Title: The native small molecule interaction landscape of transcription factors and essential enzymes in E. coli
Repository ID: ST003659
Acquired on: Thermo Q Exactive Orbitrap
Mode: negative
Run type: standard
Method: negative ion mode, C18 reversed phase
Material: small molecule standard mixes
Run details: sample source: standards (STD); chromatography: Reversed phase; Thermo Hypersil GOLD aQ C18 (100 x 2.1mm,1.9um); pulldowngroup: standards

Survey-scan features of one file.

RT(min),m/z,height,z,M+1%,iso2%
1.09,184.876,4.5e4,-,-,-
1.09,360.840,2.1e4,-,-,-
1.09,226.877,2.0e4,-,-,-
1.09,332.845,1.4e4,-,-,-
1.09,255.196,7.0e3,-,-,-
1.09,392.812,5.9e3,-,-,-
1.09,472.793,5.8e3,-,-,-
1.11,207.077,1.3e4,-,-,-
1.11,232.879,9.3e3,-,-,-
1.11,235.919,6.2e3,-,-,-
1.12,220.853,3.3e4,-,-,-
1.12,186.872,1.4e4,-,-,-
1.14,222.850,2.4e4,-,-,-
1.14,202.886,2.2e4,-,-,-
1.14,342.874,8.9e3,-,-,-
1.14,405.838,5.8e3,-,-,-
1.16,404.839,9.5e3,-,-,-
1.16,204.884,7.6e3,-,-,-
1.16,264.109,7.0e3,-,-,-
1.16,286.854,6.4e3,-,-,-
1.18,232.924,1.7e4,-,-,-
1.18,291.893,6.4e3,-,-,-
1.20,262.854,1.3e4,-,-,-
1.22,324.898,7.8e3,-,-,-
1.22,241.180,5.4e3,-,-,-
1.22,159.102,4.5e3,-,-,-
1.23,318.873,2.9e4,-,-,-
1.23,387.868,5.9e3,-,-,-
1.25,313.920,4.4e3,-,-,-
1.27,220.928,4.0e3,-,-,-
1.29,242.103,2.7e4,-,-,-
1.29,201.801,2.0e4,-,-,-
1.29,193.815,1.2e4,-,-,-
1.31,217.849,7.6e3,-,-,-
1.31,166.998,6.2e3,-,-,-
1.31,434.219,5.1e3,-,-,-
1.31,229.881,4.6e3,-,-,-
1.31,183.102,3.5e3,-,-,-
1.33,234.920,3.2e4,-,-,-
1.33,272.009,1.1e4,-,-,-
1.33,396.849,7.0e3,-,-,-
1.33,490.825,5.8e3,-,-,-
1.33,222.842,5.1e3,-,-,-
1.33,330.887,4.9e3,-,-,-
1.33,252.915,4.6e3,-,-,-
1.33,314.115,3.7e3,-,-,-
1.35,357.104,1.9e4,-,-,-
1.35,457.819,5.2e3,-,-,-
1.35,446.848,4.9e3,-,-,-
1.35,366.896,4.3e3,-,-,-
1.35,243.106,3.7e3,-,-,-
1.35,189.076,3.5e3,-,-,-
1.36,222.924,6.7e3,-,-,-
1.36,256.822,5.1e3,-,-,-
1.36,280.904,4.7e3,-,-,-
1.38,360.869,5.2e3,-,-,-
1.38,244.163,3.5e3,-,-,-
1.40,188.056,5.4e4,1,11,-
1.40,163.039,7.3e3,-,-,-
1.40,235.858,4.7e3,-,-,-
1.40,298.862,4.6e3,-,-,-
1.40,201.834,4.3e3,-,-,-
1.40,248.935,3.7e3,-,-,-
1.40,302.908,3.2e3,-,-,-
1.42,223.839,1.3e4,-,-,-
1.42,264.852,8.9e3,-,-,-
1.42,394.891,4.6e3,-,-,-
1.42,299.829,4.1e3,-,-,-
1.44,178.086,3.7e3,-,-,-
1.46,263.852,2.3e4,-,-,-
1.46,259.816,2.1e4,-,-,-
1.46,220.845,8.6e3,-,-,-
1.46,269.049,6.0e3,-,-,-
1.46,198.939,5.3e3,-,-,-
1.46,253.826,5.2e3,-,-,-
1.46,390.860,4.3e3,-,-,-
1.48,255.822,6.5e4,-,-,-
1.48,257.819,6.4e4,-,-,-
1.48,241.181,5.8e3,-,-,-
1.48,282.084,5.8e3,-,-,-
1.48,200.928,5.5e3,-,-,-
1.48,258.819,5.3e3,-,-,-
1.48,225.937,5.2e3,-,-,-
1.48,156.943,4.4e3,-,-,-
1.48,342.895,4.3e3,-,-,-
1.49,265.849,1.6e4,-,-,-
1.49,216.906,7.2e3,-,-,-
1.49,284.925,6.1e3,-,-,-
1.49,220.929,5.8e3,-,-,-
1.49,370.849,5.7e3,-,-,-
1.49,319.872,5.6e3,-,-,-
1.49,170.067,4.0e3,-,-,-
1.49,197.002,3.7e3,-,-,-
1.51,328.898,9.6e3,-,-,-
1.51,394.854,8.3e3,-,-,-
1.51,396.872,6.9e3,-,-,-
1.51,458.817,5.8e3,-,-,-
1.51,446.790,5.6e3,-,-,-
1.51,192.990,5.1e3,-,-,-
1.53,266.089,1.7e4,-,-,-
1.53,258.857,5.8e3,-,-,-
1.53,317.877,5.0e3,-,-,-
1.53,213.007,4.3e3,-,-,-
1.53,252.916,4.1e3,-,-,-
1.53,201.040,3.5e3,-,-,-
1.55,300.895,6.3e3,-,-,-
1.55,341.109,5.0e3,-,-,-
1.55,280.896,5.0e3,-,-,-
1.55,214.948,4.3e3,-,-,-
1.57,478.806,5.5e3,-,-,-
1.57,261.931,3.2e3,-,-,-
1.59,243.069,1.2e4,-,-,-
1.59,241.083,1.2e4,-,-,-
1.59,412.851,7.7e3,-,-,-
1.59,190.014,5.6e3,-,-,-
1.59,241.910,4.5e3,-,-,-
1.59,212.937,4.3e3,-,-,-
1.61,208.015,8.4e3,-,-,-
1.61,206.972,4.4e3,-,-,-
1.62,312.883,5.8e3,-,-,-
1.62,442.840,5.2e3,-,-,-
1.62,172.885,4.9e3,-,-,-
1.64,378.836,8.2e3,-,-,-
1.64,178.932,5.2e3,-,-,-
1.64,277.922,5.1e3,-,-,-
1.64,258.052,4.4e3,-,-,-
1.66,287.089,6.1e3,-,-,-
1.68,315.833,1.4e4,-,-,-
1.68,171.065,8.2e3,-,-,-
1.68,183.065,6.2e3,-,-,-
1.70,156.995,3.0e4,-,-,-
1.70,245.103,2.6e4,-,-,-
1.70,317.830,1.2e4,-,-,-
1.70,249.009,1.0e4,-,-,-
1.70,231.087,9.4e3,-,-,-
1.70,422.939,9.3e3,-,-,-
1.70,444.920,7.0e3,-,-,-
1.70,230.904,6.7e3,-,-,-
1.70,352.961,6.5e3,-,-,-
1.70,215.876,6.2e3,-,-,-
1.70,270.969,4.8e3,-,-,-
1.70,257.910,4.8e3,-,-,-
1.72,213.037,6.6e4,-,-,-
1.72,365.032,6.3e4,-,-,-
1.72,340.963,5.4e4,-,-,-
1.72,378.967,5.2e4,-,-,-
1.72,359.083,4.5e4,-,-,-
1.72,376.971,4.4e4,-,-,-
1.72,315.040,4.3e4,-,-,-
1.72,263.950,4.0e4,-,-,-
1.72,454.949,3.9e4,-,-,-
1.72,388.989,3.8e4,1,19,-
1.72,177.902,3.7e4,-,-,-
1.72,438.971,3.6e4,1,28,-
1.72,475.113,3.6e4,-,-,-
1.72,394.937,3.2e4,-,-,-
1.72,279.001,3.0e4,-,-,-
1.72,279.030,2.9e4,-,-,-
1.72,251.035,2.9e4,-,-,-
1.72,254.951,2.6e4,-,-,-
1.72,329.012,2.6e4,-,-,-
1.72,342.996,2.5e4,-,-,-
1.72,292.981,2.4e4,-,-,-
1.72,358.959,2.4e4,-,-,-
1.72,270.923,2.3e4,-,-,-
1.72,314.962,2.3e4,-,-,-
1.72,362.990,2.3e4,-,-,-
1.72,249.002,2.1e4,-,-,-
1.72,204.958,2.0e4,-,-,-
1.72,305.892,2.0e4,-,-,-
1.72,229.003,2.0e4,-,-,-
1.72,420.938,1.9e4,-,-,-
1.72,198.992,1.9e4,-,-,-
1.72,307.889,1.8e4,-,-,-
1.72,344.945,1.6e4,-,-,-
1.72,256.948,1.6e4,-,-,-
1.72,326.987,1.6e4,-,-,-
1.72,186.992,1.6e4,-,-,-
1.72,367.029,1.6e4,-,-,-
1.72,443.048,1.6e4,-,-,-
1.72,330.934,1.6e4,-,-,-
1.72,265.947,1.5e4,-,-,-
1.72,360.994,1.4e4,-,-,-
1.72,340.985,1.4e4,-,-,-
1.72,390.946,1.4e4,-,-,-
1.72,356.963,1.3e4,-,-,-
1.72,316.950,1.3e4,-,-,-
1.72,479.019,1.3e4,-,-,-
1.72,409.065,1.3e4,-,-,-
1.72,196.976,1.3e4,-,-,-
1.72,486.920,1.3e4,-,-,-
1.72,272.920,1.3e4,-,-,-
1.72,494.990,1.3e4,-,-,-
1.72,203.008,1.3e4,-,-,-
1.72,250.999,1.2e4,-,-,-
1.72,489.041,1.2e4,-,-,-
1.72,406.989,1.1e4,-,-,-
1.72,298.984,1.1e4,-,-,-
1.72,293.979,1.1e4,-,-,-
1.72,346.939,1.1e4,-,-,-
